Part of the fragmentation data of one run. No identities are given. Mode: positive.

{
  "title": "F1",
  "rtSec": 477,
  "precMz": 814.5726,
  "mz_array": [111.0782, 141.0885, 162.0632, 175.9573, 191.1094, 211.1330, 226.9424, 227.1245, 239.1131, 347.2261, 360.7458, 421.3035, 431.9323, 495.3648, 557.3621, 559.3779, 587.4156, 639.4501, 654.6161, 747.5158, 749.5040, 756.6249, 811.1754, 811.5732, 811.6625, 812.5578, 813.0227, 814.5704],
  "intensity_array": [2, 3, 2, 2, 2, 3, 3, 2, 2, 2, 2, 2, 2, 2, 3, 2, 2, 2, 3, 3, 2, 3, 2, 5, 3, 4, 2, 100]
}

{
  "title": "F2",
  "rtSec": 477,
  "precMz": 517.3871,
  "mz_array": [68.0113, 121.1155, 147.0091, 159.1201, 161.1305, 175.1301, 175.9731, 219.0826, 226.9513, 233.1276, 235.1268, 235.1600, 236.1429, 255.7409, 259.1482, 261.1466, 262.1443, 262.2013, 263.1501, 264.2401, 354.1594, 378.2154, 409.3978, 459.3008, 476.9778, 514.3476, 515.3715, 517.3820],
  "intensity_array": [9, 8, 9, 10, 8, 10, 8, 10, 10, 12, 11, 11, 13, 10, 9, 100, 20, 9, 9, 8, 9, 9, 11, 11, 8, 10, 24, 60]
}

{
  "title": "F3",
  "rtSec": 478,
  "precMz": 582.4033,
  "mz_array": [114.9314, 161.1304, 215.1185, 223.1272, 242.9253, 283.1155, 310.2160, 327.2075, 327.9665, 408.3804, 446.7691, 471.3230, 483.5226, 543.3168, 573.4180, 574.6471, 579.4097, 580.4214, 582.4033],
  "intensity_array": [1, 1, 1, 1, 1, 1, 1, 1, 1, 1, 1, 1, 1, 1, 1, 1, 1, 1, 100]
}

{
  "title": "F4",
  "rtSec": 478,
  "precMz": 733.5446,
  "mz_array": [73.1047, 165.1277, 200.9556, 219.0560, 226.9546, 251.2422, 275.1756, 336.7975, 363.2080, 363.2539, 390.2391, 401.2289, 417.2309, 444.4019, 450.2959, 475.2699, 477.3121, 477.3621, 490.3852, 585.3979, 599.4178, 633.4629, 637.3593, 639.4241, 713.4639, 730.5557, 731.5223, 733.5465],
  "intensity_array": [7, 5, 6, 5, 7, 5, 5, 5, 9, 5, 5, 5, 7, 5, 5, 5, 6, 7, 5, 6, 7, 5, 5, 6, 6, 5, 6, 100]
}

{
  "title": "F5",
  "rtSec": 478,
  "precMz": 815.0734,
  "mz_array": [173.1503, 204.1022, 226.9514, 233.2337, 265.9721, 307.1452, 365.1459, 417.2238, 430.9080, 446.2898, 451.3198, 514.3790, 518.4016, 539.3105, 561.4064, 635.4481, 654.4397, 696.7844, 701.9535, 749.5363, 755.0884, 799.2247, 811.5486, 811.6003, 812.1212, 812.5621, 813.5640, 815.0740],
  "intensity_array": [2, 3, 2, 2, 2, 2, 2, 2, 2, 2, 2, 2, 3, 2, 2, 2, 2, 2, 2, 2, 2, 2, 2, 2, 2, 3, 4, 100]
}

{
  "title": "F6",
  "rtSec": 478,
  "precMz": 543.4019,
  "mz_array": [113.1033, 132.0915, 136.0051, 136.1141, 137.1554, 143.0794, 151.0714, 153.0858, 161.1304, 177.0906, 205.0826, 217.1531, 260.2665, 261.0755, 261.1472, 262.1463, 262.1825, 263.1663, 263.7715, 273.1607, 289.1833, 305.1413, 321.2390, 494.9178, 499.3512, 533.3196, 541.4156, 543.4052],
  "intensity_array": [9, 14, 10, 11, 13, 9, 11, 10, 11, 12, 10, 11, 10, 13, 100, 15, 11, 10, 10, 11, 9, 11, 10, 11, 9, 11, 10, 36]
}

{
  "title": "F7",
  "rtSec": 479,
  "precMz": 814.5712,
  "mz_array": [171.1086, 171.8064, 184.0826, 185.1040, 214.1598, 323.1016, 336.2279, 362.9237, 421.1477, 430.9141, 437.2498, 473.3188, 531.3388, 562.3577, 608.8646, 681.6710, 699.4318, 733.4471, 733.9659, 760.9176, 765.5540, 800.8376, 804.2231, 806.6609, 811.5673, 811.8480, 812.5881, 814.5712],
  "intensity_array": [1, 2, 1, 1, 2, 1, 2, 1, 1, 2, 1, 2, 1, 1, 1, 1, 1, 1, 1, 2, 1, 1, 2, 1, 1, 1, 3, 100]
}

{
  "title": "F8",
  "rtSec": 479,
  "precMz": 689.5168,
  "mz_array": [107.0907, 179.0592, 181.1138, 183.1048, 209.1265, 217.1030, 226.9551, 231.1579, 265.9685, 283.1157, 337.2204, 351.2109, 359.2097, 361.2412, 362.2384, 377.1984, 377.2254, 379.2363, 384.1972, 433.2067, 643.4564, 657.9686, 662.0604, 667.8134, 686.9953, 687.4650, 687.6961, 689.5183],
  "intensity_array": [3, 3, 4, 3, 3, 4, 5, 3, 3, 3, 3, 4, 3, 4, 5, 3, 4, 3, 3, 4, 5, 3, 3, 4, 3, 6, 4, 100]
}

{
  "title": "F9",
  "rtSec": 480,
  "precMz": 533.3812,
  "mz_array": [172.8633, 181.0443, 209.0776, 249.0561, 249.1029, 260.7571, 263.1741, 277.1414, 279.1776, 292.2103, 311.9305, 320.0920, 331.2297, 337.2094, 341.2820, 369.2124, 375.2930, 423.6692, 431.3159, 443.1613, 465.2123, 465.3668, 468.3613, 472.3503, 497.4240, 530.3519, 531.3611, 533.3799],
  "intensity_array": [9, 7, 7, 7, 8, 7, 10, 12, 8, 7, 9, 7, 7, 8, 8, 8, 9, 7, 9, 7, 8, 10, 9, 8, 7, 14, 13, 100]
}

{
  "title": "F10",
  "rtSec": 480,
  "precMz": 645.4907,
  "mz_array": [121.1022, 129.9813, 154.8472, 161.0898, 188.1136, 191.0348, 195.0600, 197.9841, 250.8826, 265.9652, 291.1474, 303.1573, 335.2333, 348.2392, 349.2291, 361.2026, 362.2422, 387.2120, 393.2847, 457.3120, 493.3523, 507.3805, 538.5988, 581.3915, 611.4088, 643.4688, 643.6083, 645.4886],
  "intensity_array": [2, 3, 2, 3, 3, 2, 2, 3, 2, 3, 3, 2, 3, 5, 2, 3, 3, 3, 3, 2, 3, 3, 3, 3, 3, 9, 3, 100]
}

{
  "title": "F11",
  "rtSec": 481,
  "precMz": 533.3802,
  "mz_array": [151.0944, 158.9593, 160.0618, 176.7941, 219.1116, 224.9722, 235.1413, 249.1098, 251.1536, 260.2404, 265.0969, 279.1503, 299.1133, 352.0216, 358.3811, 369.2238, 388.2496, 435.4969, 465.3754, 489.1567, 489.3371, 509.3128, 515.3843, 530.3382, 530.3932, 531.3503, 531.3919, 533.3817],
  "intensity_array": [7, 6, 6, 6, 5, 6, 10, 8, 6, 7, 6, 6, 6, 8, 6, 7, 6, 7, 6, 7, 7, 7, 6, 5, 7, 12, 13, 100]
}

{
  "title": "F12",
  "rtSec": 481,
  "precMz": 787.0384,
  "mz_array": [123.1369, 184.0680, 225.1571, 226.9468, 236.1150, 260.2416, 265.9574, 290.1576, 311.9340, 362.9238, 365.1447, 405.2556, 411.3708, 486.3550, 503.2983, 531.3669, 573.4553, 586.4218, 647.4765, 649.5156, 673.4364, 679.3939, 687.8160, 713.3460, 783.5441, 784.5406, 785.5023, 787.0425],
  "intensity_array": [9, 15, 9, 18, 9, 15, 10, 9, 9, 10, 17, 10, 9, 11, 16, 10, 9, 10, 9, 10, 9, 9, 9, 9, 21, 13, 12, 100]
}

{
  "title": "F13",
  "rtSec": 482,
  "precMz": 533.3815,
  "mz_array": [123.0487, 123.0862, 129.9836, 145.1032, 156.9102, 158.9693, 223.1317, 224.8767, 249.1061, 267.1241, 276.1293, 277.1414, 318.7842, 376.1988, 415.9934, 420.3278, 470.4377, 473.1458, 475.3325, 475.3772, 489.3150, 491.2478, 525.1490, 529.9215, 530.4733, 531.3676, 531.4566, 533.3817],
  "intensity_array": [5, 4, 3, 3, 3, 3, 4, 3, 3, 3, 3, 5, 3, 3, 3, 3, 3, 3, 3, 3, 4, 5, 4, 3, 3, 13, 3, 100]
}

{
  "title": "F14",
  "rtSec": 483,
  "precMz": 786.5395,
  "mz_array": [137.0830, 157.1070, 184.0766, 199.1749, 226.9479, 265.9636, 362.9211, 390.2306, 404.2435, 409.2079, 435.2230, 447.8965, 485.2812, 491.3316, 533.3773, 582.8931, 639.4634, 661.4874, 717.5391, 718.4854, 719.4852, 750.9894, 778.4487, 783.6050, 783.6562, 784.4946, 784.5591, 786.5383],
  "intensity_array": [6, 7, 10, 8, 14, 8, 11, 7, 7, 6, 7, 7, 8, 7, 8, 8, 6, 10, 9, 6, 13, 6, 7, 9, 7, 8, 15, 100]
}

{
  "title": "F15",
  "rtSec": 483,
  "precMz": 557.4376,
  "mz_array": [87.0617, 109.1044, 111.0445, 131.0878, 159.0020, 166.0692, 201.1668, 223.1032, 239.1804, 258.8535, 277.1349, 278.1388, 286.7401, 291.2154, 301.1374, 303.1543, 333.2486, 340.9296, 351.9472, 452.6721, 468.2755, 476.3868, 477.3452, 487.6936, 489.3505, 554.3704, 555.3571, 557.4359],
  "intensity_array": [5, 7, 6, 5, 8, 5, 6, 5, 5, 5, 11, 5, 5, 6, 8, 7, 5, 6, 5, 8, 5, 5, 9, 6, 5, 5, 6, 100]
}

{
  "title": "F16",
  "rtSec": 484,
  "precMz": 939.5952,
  "mz_array": [141.0671, 157.1121, 158.9594, 168.9670, 177.0243, 197.0508, 223.1210, 226.9527, 249.1498, 259.1799, 265.9594, 361.9019, 362.9283, 379.0390, 430.9019, 482.3230, 529.3407, 602.4252, 615.4327, 623.4300, 660.4577, 736.5305, 737.5303, 904.1913, 936.6288, 936.6682, 937.6289, 939.6064],
  "intensity_array": [18, 21, 24, 18, 18, 21, 18, 31, 19, 20, 22, 18, 30, 18, 24, 20, 24, 18, 19, 19, 19, 77, 41, 20, 24, 23, 27, 100]
}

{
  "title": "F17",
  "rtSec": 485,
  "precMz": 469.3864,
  "mz_array": [109.1002, 139.0761, 186.1525, 215.7866, 216.1490, 223.8761, 261.2359, 274.2691, 308.9177, 313.3580, 319.0791, 335.0478, 390.0776, 396.2122, 400.1602, 408.3438, 429.3033, 430.2431, 431.0312, 460.2594, 467.0628, 467.3379, 469.3862],
  "intensity_array": [2, 3, 3, 3, 2, 3, 3, 2, 3, 3, 2, 2, 3, 3, 2, 2, 2, 3, 2, 2, 2, 3, 100]
}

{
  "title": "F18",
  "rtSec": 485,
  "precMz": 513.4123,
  "mz_array": [55.9525, 111.9683, 175.9518, 189.0831, 232.1110, 235.1342, 248.9056, 251.0182, 254.9398, 256.1668, 261.1716, 264.9578, 289.8191, 291.2731, 306.6816, 311.0848, 316.7852, 319.7827, 387.2787, 395.3459, 410.3916, 418.0767, 423.0965, 444.3050, 485.8247, 511.4467, 511.8516, 513.4104],
  "intensity_array": [7, 5, 6, 5, 8, 10, 5, 4, 6, 7, 6, 6, 5, 6, 6, 5, 7, 7, 4, 4, 5, 5, 4, 5, 5, 5, 5, 100]
}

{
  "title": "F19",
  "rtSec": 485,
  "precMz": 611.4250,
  "mz_array": [113.0968, 143.0388, 184.9418, 215.1416, 237.2102, 267.1535, 273.1473, 288.3484, 294.9326, 318.1775, 319.1856, 345.2213, 365.1357, 366.1889, 367.2018, 393.3243, 459.3470, 493.0037, 529.2857, 545.3528, 574.4653, 607.9365, 608.4500, 608.9188, 609.4276, 609.4784, 609.5093, 611.4241],
  "intensity_array": [3, 3, 3, 3, 3, 3, 3, 3, 3, 3, 3, 3, 4, 3, 3, 3, 4, 3, 3, 3, 3, 3, 4, 3, 3, 4, 6, 100]
}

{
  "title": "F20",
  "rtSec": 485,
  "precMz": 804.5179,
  "mz_array": [169.0885, 173.1566, 203.0636, 209.1352, 226.9459, 261.7439, 339.2245, 367.1446, 379.1667, 429.2658, 456.2497, 475.2720, 478.4243, 485.3690, 510.2962, 519.2911, 523.2872, 620.4744, 717.5075, 736.5347, 737.5259, 738.5494, 785.9009, 801.5468, 801.5837, 802.0877, 802.5712, 802.6552],
  "intensity_array": [12, 13, 13, 11, 18, 13, 12, 11, 11, 15, 11, 12, 11, 11, 11, 15, 11, 11, 13, 100, 59, 20, 11, 16, 32, 34, 20, 14]
}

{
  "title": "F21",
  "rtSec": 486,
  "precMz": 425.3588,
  "mz_array": [95.0848, 99.0972, 105.0674, 147.0836, 149.1527, 151.1580, 161.1302, 163.1465, 175.1404, 189.1214, 203.1742, 212.1480, 229.0918, 243.1700, 253.1966, 269.8742, 270.2271, 271.2086, 291.2867, 303.2855, 323.7847, 324.3360, 325.9530, 345.9965, 393.3637, 419.8919, 423.3051, 425.3604],
  "intensity_array": [5, 7, 4, 8, 7, 5, 4, 7, 8, 4, 4, 4, 4, 5, 4, 4, 5, 4, 4, 6, 6, 5, 4, 7, 4, 4, 5, 100]
}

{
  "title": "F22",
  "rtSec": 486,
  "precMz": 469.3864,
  "mz_array": [128.8593, 129.9836, 152.9945, 158.9542, 174.1260, 186.8911, 197.9701, 224.1348, 237.1549, 256.8736, 273.0945, 279.0612, 281.2011, 300.3456, 364.6834, 401.2984, 423.4440, 430.3006, 443.2449, 467.3779, 469.3853],
  "intensity_array": [5, 7, 9, 10, 4, 5, 7, 7, 5, 7, 4, 10, 8, 6, 4, 7, 8, 5, 10, 10, 100]
}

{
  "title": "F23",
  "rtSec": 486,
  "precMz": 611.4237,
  "mz_array": [153.0925, 174.9035, 176.0783, 183.0860, 200.9580, 203.0635, 233.1128, 280.1485, 305.1790, 318.1915, 329.1953, 341.1754, 412.7633, 417.8122, 478.3458, 484.3704, 487.6713, 526.8180, 568.3240, 593.4883, 605.7871, 608.4436, 608.9282, 609.4385, 609.5037, 611.4227],
  "intensity_array": [1, 1, 2, 1, 1, 1, 1, 1, 1, 1, 1, 1, 1, 1, 1, 1, 1, 1, 1, 1, 1, 3, 1, 2, 1, 100]
}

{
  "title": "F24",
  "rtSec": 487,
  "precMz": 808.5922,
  "mz_array": [136.0513, 137.1249, 151.1134, 158.9597, 170.1631, 182.9757, 226.9576, 227.1396, 286.9905, 303.2230, 329.2481, 335.2041, 377.3218, 403.0290, 465.3237, 483.2595, 485.2981, 495.2947, 497.3383, 529.3036, 646.4160, 737.5347, 740.5225, 790.6178, 805.5165, 805.5745, 806.5861, 808.5842],
  "intensity_array": [10, 11, 10, 10, 12, 10, 21, 17, 11, 10, 12, 12, 11, 10, 11, 15, 16, 11, 11, 12, 10, 12, 11, 13, 17, 29, 20, 100]
}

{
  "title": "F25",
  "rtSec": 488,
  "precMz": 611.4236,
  "mz_array": [109.1002, 132.0800, 170.1218, 173.1488, 205.1004, 255.2321, 283.2692, 329.2462, 361.2063, 369.1095, 393.2141, 411.3602, 458.3334, 459.3429, 521.4877, 548.3290, 561.0480, 581.8620, 599.8325, 605.3963, 607.4137, 608.4622, 609.0150, 609.4390, 609.7388, 609.9233, 611.4238],
  "intensity_array": [1, 1, 1, 1, 1, 1, 1, 1, 1, 1, 1, 1, 1, 1, 1, 1, 1, 1, 1, 1, 1, 1, 1, 1, 1, 1, 100]
}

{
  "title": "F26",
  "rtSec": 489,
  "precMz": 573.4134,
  "mz_array": [109.1024, 111.0844, 123.0753, 128.9476, 133.1013, 139.1162, 140.9303, 158.0708, 167.1011, 179.0701, 181.8400, 195.1326, 298.1516, 304.9919, 315.1602, 317.1722, 318.1763, 318.7705, 319.1842, 321.2284, 333.1655, 445.4379, 457.3254, 505.4170, 521.5204, 551.3834, 554.4131, 573.4192],
  "intensity_array": [3, 3, 3, 2, 4, 3, 3, 3, 2, 2, 2, 3, 3, 3, 7, 100, 23, 3, 4, 2, 2, 3, 2, 3, 2, 2, 3, 29]
}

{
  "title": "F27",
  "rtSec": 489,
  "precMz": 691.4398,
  "mz_array": [145.0644, 159.0794, 160.0847, 161.0942, 163.0766, 177.0933, 187.0746, 189.0883, 205.0848, 207.1005, 215.0687, 223.0944, 233.0818, 251.0933, 252.0920, 269.1015, 279.1614, 347.1500, 347.1798, 431.2729, 460.2750, 519.2877, 628.4479, 631.4134, 688.4718, 689.4672, 689.4903, 691.4465],
  "intensity_array": [19, 26, 15, 15, 14, 16, 47, 14, 49, 16, 16, 21, 23, 82, 22, 20, 13, 19, 16, 20, 20, 16, 24, 25, 25, 32, 41, 100]
}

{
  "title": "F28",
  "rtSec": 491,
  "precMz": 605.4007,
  "mz_array": [151.0771, 179.0724, 189.0533, 198.0840, 198.9930, 207.0702, 221.0707, 265.9619, 267.1604, 291.2056, 296.1944, 317.1644, 345.2071, 346.2069, 381.0785, 402.9659, 433.2929, 472.3493, 493.2766, 494.2720, 538.4060, 539.2784, 545.3843, 602.4059, 602.4681, 603.4154, 603.5377, 605.3992],
  "intensity_array": [13, 22, 10, 11, 13, 10, 10, 14, 11, 11, 12, 13, 15, 19, 11, 10, 11, 11, 63, 14, 10, 10, 18, 12, 15, 49, 13, 100]
}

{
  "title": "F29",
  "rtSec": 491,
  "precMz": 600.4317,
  "mz_array": [155.0777, 161.9518, 166.0489, 182.8335, 207.0720, 225.0729, 226.9570, 233.0820, 233.1180, 243.1207, 295.2062, 316.1559, 317.1720, 318.1797, 345.2013, 347.2201, 357.2721, 493.2704, 537.4053, 559.3402, 596.7002, 596.8751, 596.9139, 597.4002, 597.4444, 598.3205, 598.4022, 600.4280],
  "intensity_array": [5, 5, 5, 5, 5, 6, 7, 6, 6, 5, 5, 5, 100, 14, 21, 6, 6, 5, 8, 5, 6, 5, 6, 7, 10, 5, 8, 30]
}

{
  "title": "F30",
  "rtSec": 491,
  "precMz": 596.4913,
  "mz_array": [149.0971, 163.1027, 167.1075, 170.9636, 171.1142, 196.1116, 209.1182, 226.2299, 226.8135, 252.1097, 253.8872, 269.1825, 276.1662, 295.1243, 309.1314, 311.1414, 317.1722, 318.1784, 337.1064, 344.1870, 345.2056, 345.2688, 394.3311, 501.3262, 523.2925, 573.8992, 593.4296, 594.4033],
  "intensity_array": [11, 13, 11, 10, 9, 10, 13, 10, 10, 10, 18, 10, 9, 10, 10, 10, 100, 33, 10, 10, 13, 12, 10, 10, 10, 10, 14, 25]
}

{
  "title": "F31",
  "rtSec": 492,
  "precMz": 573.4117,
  "mz_array": [64.8894, 109.0648, 133.1039, 138.0626, 153.0560, 155.0997, 165.0994, 183.0161, 251.1157, 257.1350, 259.1637, 262.1525, 265.9696, 278.1320, 291.1936, 296.8273, 315.1909, 317.1721, 317.2452, 318.1743, 319.1839, 503.3891, 516.2382, 551.0604, 551.3965, 571.3903, 571.4577, 573.4111],
  "intensity_array": [3, 3, 4, 3, 3, 3, 3, 3, 3, 3, 3, 3, 3, 3, 6, 3, 3, 100, 4, 14, 12, 3, 4, 3, 3, 5, 5, 18]
}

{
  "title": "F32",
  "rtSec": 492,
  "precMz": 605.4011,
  "mz_array": [105.0714, 125.9640, 129.9867, 133.0642, 143.0530, 151.0697, 161.0644, 179.0742, 189.0524, 207.0648, 208.0696, 225.0757, 226.1159, 289.2268, 317.1793, 321.1305, 333.1701, 347.2151, 381.1494, 433.2490, 493.2776, 545.3832, 546.3823, 602.4088, 602.4432, 603.1034, 603.4211, 605.4003],
  "intensity_array": [5, 5, 7, 8, 5, 8, 15, 13, 9, 14, 5, 30, 6, 6, 8, 7, 5, 5, 8, 11, 14, 15, 6, 7, 9, 6, 9, 100]
}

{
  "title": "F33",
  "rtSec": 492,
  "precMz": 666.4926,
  "mz_array": [123.0332, 132.1370, 188.1382, 219.0556, 226.9532, 232.1384, 251.0842, 258.1021, 271.0873, 305.1731, 315.1697, 317.1666, 317.1903, 352.1671, 395.3576, 425.2381, 461.9586, 479.3727, 486.5830, 537.3965, 581.3824, 601.4345, 663.4726, 663.4846, 664.4666, 664.5016, 664.9491, 666.4947],
  "intensity_array": [11, 9, 10, 9, 9, 12, 11, 10, 10, 9, 10, 14, 10, 11, 9, 9, 10, 9, 9, 12, 10, 16, 15, 19, 25, 15, 12, 100]
}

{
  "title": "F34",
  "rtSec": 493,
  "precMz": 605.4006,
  "mz_array": [72.0881, 133.0652, 135.0535, 161.0596, 162.1034, 163.0734, 179.0714, 180.0742, 189.0550, 207.0625, 225.0770, 226.0810, 299.1423, 318.1721, 321.1349, 321.2278, 433.2548, 434.2633, 471.3709, 537.3941, 539.3781, 545.3730, 545.4622, 546.3885, 585.2960, 602.4372, 603.4206, 605.4037],
  "intensity_array": [11, 28, 11, 43, 11, 14, 30, 11, 15, 20, 65, 21, 14, 13, 20, 12, 46, 19, 18, 28, 10, 32, 14, 36, 11, 12, 47, 100]
}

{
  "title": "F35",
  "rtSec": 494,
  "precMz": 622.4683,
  "mz_array": [110.1494, 111.0435, 112.0419, 127.0424, 153.0880, 184.8823, 199.0934, 211.0989, 213.0757, 227.8324, 240.9579, 241.1030, 242.9538, 243.1183, 263.1955, 277.1466, 315.1944, 335.1788, 338.1448, 343.1989, 475.9570, 479.3902, 525.3723, 538.3958, 579.3448, 619.4484, 620.4524, 622.4602],
  "intensity_array": [6, 5, 5, 6, 5, 5, 7, 5, 5, 6, 5, 5, 8, 7, 5, 5, 5, 7, 5, 5, 5, 5, 5, 5, 6, 7, 7, 100]
}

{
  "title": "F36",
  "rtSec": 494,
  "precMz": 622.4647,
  "mz_array": [127.0343, 144.1016, 165.0971, 178.9530, 183.1051, 188.0648, 198.9351, 215.1944, 224.9502, 243.1248, 243.9616, 265.9624, 271.2449, 278.1855, 330.1671, 335.1727, 335.2193, 363.2139, 398.2259, 563.4719, 591.3691, 594.4727, 602.2501, 602.4502, 619.4592, 620.1992, 620.4601, 622.4657],
  "intensity_array": [10, 5, 6, 7, 6, 6, 6, 6, 10, 6, 7, 6, 5, 6, 7, 18, 6, 10, 6, 6, 6, 6, 6, 6, 15, 6, 8, 100]
}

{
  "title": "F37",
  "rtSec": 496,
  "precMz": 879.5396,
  "mz_array": [128.9543, 130.1712, 147.0090, 158.9632, 160.9916, 170.0856, 195.0436, 226.9580, 329.2427, 363.2447, 365.1352, 365.1905, 366.1416, 366.1906, 401.9396, 537.3949, 538.3958, 627.3787, 715.4409, 717.5176, 808.5862, 809.5931, 810.5967, 811.6111, 816.1492, 876.1341, 876.6095, 877.6178],
  "intensity_array": [9, 8, 9, 16, 9, 9, 9, 17, 8, 9, 100, 9, 31, 9, 11, 37, 20, 11, 9, 11, 10, 17, 12, 11, 10, 16, 10, 13]
}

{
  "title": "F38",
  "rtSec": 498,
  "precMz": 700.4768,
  "mz_array": [149.0995, 158.9649, 180.8038, 200.1165, 226.9536, 229.1449, 247.1445, 250.2487, 261.1591, 262.2531, 263.1552, 267.1196, 268.1183, 302.1347, 320.1472, 321.1478, 335.1865, 375.2667, 417.2253, 419.2418, 447.2527, 528.3276, 640.4644, 679.0944, 697.1625, 697.4987, 697.5487, 700.4777],
  "intensity_array": [22, 43, 18, 18, 66, 21, 22, 25, 17, 64, 17, 28, 20, 20, 50, 17, 19, 18, 39, 53, 22, 35, 38, 18, 28, 28, 18, 100]
}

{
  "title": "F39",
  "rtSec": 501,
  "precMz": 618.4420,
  "mz_array": [137.1366, 163.0720, 163.1659, 167.1009, 168.9386, 190.1729, 195.1351, 199.7732, 226.9569, 235.1353, 242.9474, 243.1344, 265.1002, 309.1729, 318.1761, 319.7258, 333.1669, 334.1705, 363.2043, 379.2558, 394.2002, 397.3784, 417.3330, 503.3103, 615.4121, 616.4254, 616.4648, 618.4387],
  "intensity_array": [14, 15, 17, 14, 14, 16, 16, 14, 15, 14, 15, 28, 19, 14, 14, 14, 49, 24, 14, 13, 17, 14, 14, 15, 35, 36, 18, 100]
}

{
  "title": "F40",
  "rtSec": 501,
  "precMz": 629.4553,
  "mz_array": [116.1189, 117.0872, 149.1287, 173.1559, 185.1358, 226.9494, 233.1064, 249.1508, 250.8831, 265.9593, 289.2411, 310.1952, 313.2190, 319.1577, 319.1935, 319.2288, 320.1912, 330.1962, 341.1762, 345.2030, 346.2049, 361.1954, 365.1502, 383.3255, 445.2744, 598.7178, 627.4625, 627.9172],
  "intensity_array": [35, 39, 37, 83, 42, 100, 41, 38, 35, 48, 41, 45, 39, 37, 54, 37, 37, 36, 35, 94, 39, 56, 41, 36, 39, 37, 65, 43]
}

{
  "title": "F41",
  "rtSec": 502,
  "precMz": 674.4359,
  "mz_array": [129.9890, 226.9532, 265.9606, 348.8546, 362.9131, 365.1354, 391.2553, 393.2263, 393.2650, 403.2534, 417.2246, 418.2196, 430.8936, 433.9969, 477.2820, 511.2857, 537.3990, 540.3943, 615.5125, 637.9321, 638.4042, 640.4462, 640.9473, 641.4502, 641.9464, 642.4434, 671.4705, 672.4687],
  "intensity_array": [25, 12, 29, 16, 12, 13, 12, 15, 10, 11, 16, 14, 10, 9, 10, 9, 12, 9, 9, 9, 9, 100, 86, 51, 48, 14, 22, 18]
}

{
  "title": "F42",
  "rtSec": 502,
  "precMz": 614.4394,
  "mz_array": [95.0849, 117.1462, 121.1046, 129.9828, 136.1815, 205.0847, 207.1259, 218.9237, 256.1577, 289.1774, 317.1692, 318.1922, 318.3377, 329.1600, 331.1486, 333.1657, 345.2137, 357.1933, 358.2237, 363.2086, 393.3555, 502.3080, 503.3126, 549.4384, 595.3896, 611.9252, 612.4265, 614.4309],
  "intensity_array": [41, 34, 34, 33, 32, 37, 33, 34, 34, 34, 51, 32, 34, 35, 48, 76, 34, 35, 38, 34, 32, 100, 53, 33, 35, 37, 50, 71]
}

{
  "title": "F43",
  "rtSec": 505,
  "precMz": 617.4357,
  "mz_array": [162.9425, 175.0719, 207.0613, 218.9233, 223.0972, 231.1429, 249.1062, 289.1154, 307.2041, 327.2934, 333.1674, 334.1628, 345.2011, 391.1898, 447.2563, 461.4161, 507.2904, 528.1700, 546.4306, 554.3375, 558.3945, 589.4020, 613.9240, 614.4323, 615.4343, 615.5234, 615.6397, 617.4343],
  "intensity_array": [14, 15, 14, 13, 12, 15, 16, 12, 12, 12, 44, 14, 14, 13, 14, 13, 13, 13, 23, 12, 12, 13, 12, 17, 50, 19, 20, 100]
}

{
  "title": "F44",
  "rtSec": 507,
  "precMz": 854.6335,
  "mz_array": [158.9651, 181.0421, 200.9558, 226.9506, 267.9640, 289.1397, 331.0822, 332.1142, 357.1972, 420.0396, 516.3115, 569.3263, 571.4091, 573.4017, 590.5142, 601.3813, 631.8800, 661.4484, 701.4487, 763.5547, 764.5660, 808.7766, 821.5729, 851.5588, 851.5997, 852.6004, 852.6480, 854.6400],
  "intensity_array": [11, 10, 11, 24, 9, 10, 10, 9, 9, 9, 14, 12, 9, 9, 10, 20, 9, 9, 9, 15, 11, 10, 10, 10, 13, 25, 10, 100]
}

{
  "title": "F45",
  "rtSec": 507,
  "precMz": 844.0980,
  "mz_array": [133.9976, 200.9502, 226.9511, 227.1402, 237.1158, 243.1695, 266.9706, 291.1550, 307.1989, 342.2865, 349.1149, 396.2567, 500.3521, 569.3975, 583.0724, 587.4161, 589.4806, 629.4482, 643.4184, 711.2463, 775.5786, 818.8907, 839.6934, 840.5820, 840.6398, 841.5872, 842.5842, 844.0963],
  "intensity_array": [9, 13, 21, 13, 9, 9, 9, 9, 9, 13, 10, 11, 10, 12, 9, 10, 9, 10, 13, 17, 11, 9, 10, 11, 11, 25, 17, 100]
}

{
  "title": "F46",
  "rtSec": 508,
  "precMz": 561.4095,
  "mz_array": [189.0808, 195.1272, 203.0896, 219.1004, 221.2187, 226.9481, 232.9062, 266.0730, 274.1512, 279.1982, 305.1762, 313.3306, 334.1974, 351.2209, 365.1517, 372.7483, 378.2737, 380.2525, 387.2130, 456.2422, 466.2520, 510.0144, 516.8765, 558.4146, 559.3919, 559.4216, 559.5086, 561.4141],
  "intensity_array": [10, 11, 14, 11, 10, 10, 12, 12, 10, 15, 10, 14, 10, 14, 12, 18, 12, 12, 10, 10, 12, 12, 11, 12, 12, 20, 11, 100]
}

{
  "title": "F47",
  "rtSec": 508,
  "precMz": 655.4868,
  "mz_array": [127.0737, 158.9638, 173.1570, 205.2347, 226.9488, 272.9015, 293.3679, 294.9495, 309.1742, 399.2050, 401.2307, 401.2743, 411.3634, 412.3664, 429.3677, 537.9175, 557.8697, 584.3839, 586.5490, 591.5072, 626.7273, 651.4543, 652.4853, 652.5219, 652.9774, 653.4892, 653.5533, 655.4869],
  "intensity_array": [27, 42, 24, 27, 33, 29, 25, 25, 26, 33, 100, 26, 85, 62, 26, 27, 31, 27, 24, 24, 30, 29, 26, 38, 28, 96, 55, 56]
}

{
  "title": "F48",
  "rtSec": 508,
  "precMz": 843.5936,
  "mz_array": [197.9733, 220.2348, 226.9497, 263.1681, 265.9617, 288.3420, 401.9424, 404.9641, 445.3456, 501.2861, 585.3288, 676.4440, 707.5649, 745.5250, 775.5542, 797.5338, 807.0464, 807.5187, 839.4910, 840.5765, 841.0512, 841.1568, 841.2407, 841.2827, 841.5636, 841.6074, 842.0913, 843.5932],
  "intensity_array": [6, 5, 6, 5, 10, 4, 5, 4, 4, 4, 4, 4, 4, 4, 5, 4, 5, 4, 4, 5, 4, 4, 6, 4, 9, 12, 4, 100]
}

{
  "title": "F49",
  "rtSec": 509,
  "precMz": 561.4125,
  "mz_array": [107.9631, 119.0824, 153.0342, 165.9926, 189.0533, 226.9453, 249.1068, 252.8775, 255.2323, 277.1503, 277.1783, 278.1524, 279.1574, 282.2697, 289.9007, 329.2573, 359.8965, 383.1891, 390.8011, 501.3128, 505.3188, 521.0433, 528.4039, 528.4451, 546.1898, 559.3944, 559.4481, 561.4082],
  "intensity_array": [8, 8, 7, 10, 9, 7, 10, 10, 8, 9, 10, 10, 9, 11, 10, 8, 8, 9, 13, 9, 8, 8, 10, 11, 8, 27, 8, 100]
}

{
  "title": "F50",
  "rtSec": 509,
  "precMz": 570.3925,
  "mz_array": [81.0110, 89.9991, 164.0716, 199.1416, 217.1209, 226.9502, 230.9558, 261.1479, 261.2298, 265.1071, 267.9768, 273.2561, 285.7245, 315.1537, 315.2277, 316.1600, 317.1736, 318.1709, 383.2826, 401.9367, 415.3203, 417.3314, 444.3181, 462.4083, 505.4037, 516.3517, 547.3847, 570.3925],
  "intensity_array": [26, 20, 23, 22, 26, 47, 25, 77, 22, 22, 24, 31, 22, 60, 26, 47, 100, 22, 23, 25, 25, 23, 23, 27, 22, 22, 21, 98]
}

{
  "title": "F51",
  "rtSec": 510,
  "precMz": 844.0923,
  "mz_array": [117.0867, 158.9608, 226.9539, 265.9594, 266.9797, 312.0714, 362.9270, 430.9056, 431.9177, 433.2596, 537.9040, 542.3624, 559.3352, 636.7971, 706.4279, 769.5214, 777.5967, 815.1555, 822.5490, 823.3111, 839.7340, 840.6115, 840.8970, 841.1575, 841.5853, 841.8256, 842.5898, 844.0932],
  "intensity_array": [3, 4, 8, 3, 3, 3, 3, 5, 3, 3, 4, 3, 3, 3, 3, 3, 3, 3, 5, 3, 3, 4, 3, 4, 12, 3, 10, 100]
}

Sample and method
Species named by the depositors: Homo sapiens
Instrument: maXis
Preparation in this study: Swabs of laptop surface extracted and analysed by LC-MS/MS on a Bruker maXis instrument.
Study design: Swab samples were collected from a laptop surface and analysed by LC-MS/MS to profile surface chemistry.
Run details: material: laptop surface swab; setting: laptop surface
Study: laptop v3
Repository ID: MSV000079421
